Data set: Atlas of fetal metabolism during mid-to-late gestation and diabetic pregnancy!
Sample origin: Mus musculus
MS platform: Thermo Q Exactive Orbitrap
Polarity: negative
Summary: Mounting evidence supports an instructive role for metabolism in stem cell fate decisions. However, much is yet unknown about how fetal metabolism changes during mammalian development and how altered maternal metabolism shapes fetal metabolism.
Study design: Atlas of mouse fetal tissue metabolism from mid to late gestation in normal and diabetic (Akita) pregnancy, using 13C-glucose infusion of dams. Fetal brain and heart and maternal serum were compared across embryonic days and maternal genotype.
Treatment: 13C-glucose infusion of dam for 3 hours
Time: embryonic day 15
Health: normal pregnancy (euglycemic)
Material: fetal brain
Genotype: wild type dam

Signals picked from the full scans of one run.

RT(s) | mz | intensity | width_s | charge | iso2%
577 | 182.936 | 5.7e4 | 16 | - | -
577 | 392.901 | 5.5e4 | 25 | - | -
577 | 135.023 | 5.4e4 | 19 | - | -
577 | 264.973 | 5.3e4 | 19 | - | -
577 | 559.904 | 5.1e4 | 31 | - | -
577 | 465.473 | 5.1e4 | 16 | - | -
577 | 346.054 | 4.7e4 | 25 | - | -
577 | 126.497 | 4.3e4 | 19 | - | -
577 | 583.962 | 4.1e4 | 19 | - | -
577 | 456.019 | 3.7e4 | 19 | - | -
577 | 252.991 | 3.7e4 | 22 | - | -
577 | 323.027 | 3.4e4 | 19 | - | -
577 | 260.858 | 3.0e4 | 16 | - | -
577 | 509.945 | 3.0e4 | 22 | - | -
577 | 819.456 | 2.6e4 | 13 | - | -
577 | 176.038 | 2.5e4 | 13 | - | -
577 | 200.992 | 2.5e4 | 16 | - | -
577 | 158.918 | 2.5e4 | 16 | - | -
577 | 275.009 | 2.3e4 | 13 | - | -
577 | 668.974 | 2.3e4 | 16 | - | -
577 | 277.978 | 2.0e4 | 16 | - | -
577 | 551.935 | 2.0e4 | 25 | - | -
577 | 158.080 | 1.9e4 | 413 | - | -
577 | 172.096 | 1.8e4 | 564 | - | -
580 | 254.990 | 1.9e5 | 19 | - | -
580 | 467.042 | 1.2e5 | 19 | 1 | -
580 | 766.014 | 1.2e5 | 16 | 1 | 38
580 | 528.455 | 1.1e5 | 22 | 1 | -
580 | 282.027 | 1.1e5 | 22 | - | -
580 | 271.999 | 1.1e5 | 19 | - | -
580 | 506.015 | 1.0e5 | 22 | - | -
580 | 308.976 | 7.2e4 | 16 | - | -
580 | 511.001 | 6.2e4 | 19 | - | -
580 | 271.463 | 4.6e4 | 16 | - | -
580 | 830.441 | 4.2e4 | 19 | - | -
580 | 770.024 | 4.0e4 | 22 | - | -
580 | 538.946 | 3.8e4 | 25 | - | -
580 | 769.024 | 3.6e4 | 13 | - | -
580 | 272.479 | 3.5e4 | 19 | - | -
580 | 792.441 | 3.3e4 | 13 | 1 | -
580 | 285.975 | 3.0e4 | 16 | - | -
580 | 587.975 | 2.9e4 | 25 | - | -
580 | 480.968 | 2.8e4 | 13 | - | -
580 | 561.942 | 2.6e4 | 22 | - | -
580 | 174.015 | 1.7e4 | 19 | - | -
580 | 246.960 | 1.6e4 | 445 | - | -
584 | 264.038 | 1.7e5 | 19 | - | -
584 | 519.049 | 1.1e5 | 16 | - | -
584 | 317.097 | 9.5e4 | 19 | - | -
584 | 360.007 | 7.0e4 | 16 | - | -
584 | 520.052 | 6.3e4 | 13 | - | -
584 | 296.006 | 5.8e4 | 76 | - | -
584 | 522.058 | 5.7e4 | 13 | - | -
584 | 521.055 | 5.5e4 | 13 | - | -
584 | 363.018 | 4.7e4 | 13 | - | -
584 | 787.985 | 4.6e4 | 19 | 1 | -
584 | 525.068 | 4.3e4 | 13 | - | -
584 | 748.052 | 4.1e4 | 25 | - | -
584 | 416.964 | 3.7e4 | 16 | - | -
584 | 646.983 | 3.6e4 | 16 | - | -
584 | 279.449 | 3.0e4 | 31 | - | -
584 | 460.177 | 2.4e4 | 16 | - | -
584 | 717.072 | 2.3e4 | 25 | - | -
584 | 648.487 | 2.2e4 | 13 | - | -
584 | 230.995 | 1.9e4 | 13 | - | -
584 | 281.003 | 1.6e4 | 19 | - | -
584 | 114.956 | 1.5e4 | 22 | - | -
587 | 549.935 | 1.0e5 | 35 | 1 | -
587 | 742.065 | 4.9e4 | 16 | - | -
587 | 373.098 | 4.1e4 | 19 | - | -
587 | 339.034 | 3.8e4 | 38 | - | -
587 | 587.935 | 3.0e4 | 25 | - | -
587 | 160.960 | 2.8e4 | 16 | - | -
587 | 275.087 | 2.3e4 | 12 | - | -
587 | 565.913 | 2.3e4 | 22 | - | -
587 | 378.979 | 2.1e4 | 12 | - | -
587 | 584.934 | 2.1e4 | 19 | - | -
587 | 166.064 | 1.8e4 | 136 | - | -
587 | 341.107 | 1.6e4 | 22 | - | -
590 | 500.080 | 8.7e4 | 12 | 1 | -
590 | 274.139 | 7.3e4 | 16 | - | -
590 | 407.051 | 5.4e4 | 16 | - | -
590 | 316.032 | 5.0e4 | 22 | - | -
590 | 183.028 | 4.7e4 | 61 | - | -
590 | 647.913 | 4.5e4 | 35 | - | -
590 | 393.005 | 4.3e4 | 22 | - | -
590 | 182.977 | 2.6e4 | 54 | - | -
590 | 349.052 | 2.5e4 | 35 | - | -
590 | 282.961 | 2.3e4 | 22 | - | -
590 | 260.124 | 2.1e4 | 22 | - | -
590 | 302.145 | 2.1e4 | 12 | - | -
593 | 565.116 | 1.3e5 | 16 | - | -
593 | 566.120 | 1.1e5 | 16 | 1 | 27
593 | 810.075 | 8.2e4 | 16 | 1 | -
593 | 569.130 | 6.3e4 | 12 | - | -
593 | 669.014 | 2.7e4 | 12 | - | -
593 | 680.003 | 2.7e4 | 12 | - | -
593 | 149.007 | 2.5e4 | 29 | - | -
593 | 243.062 | 2.1e4 | 25 | - | -
593 | 629.271 | 1.4e4 | 12 | - | -
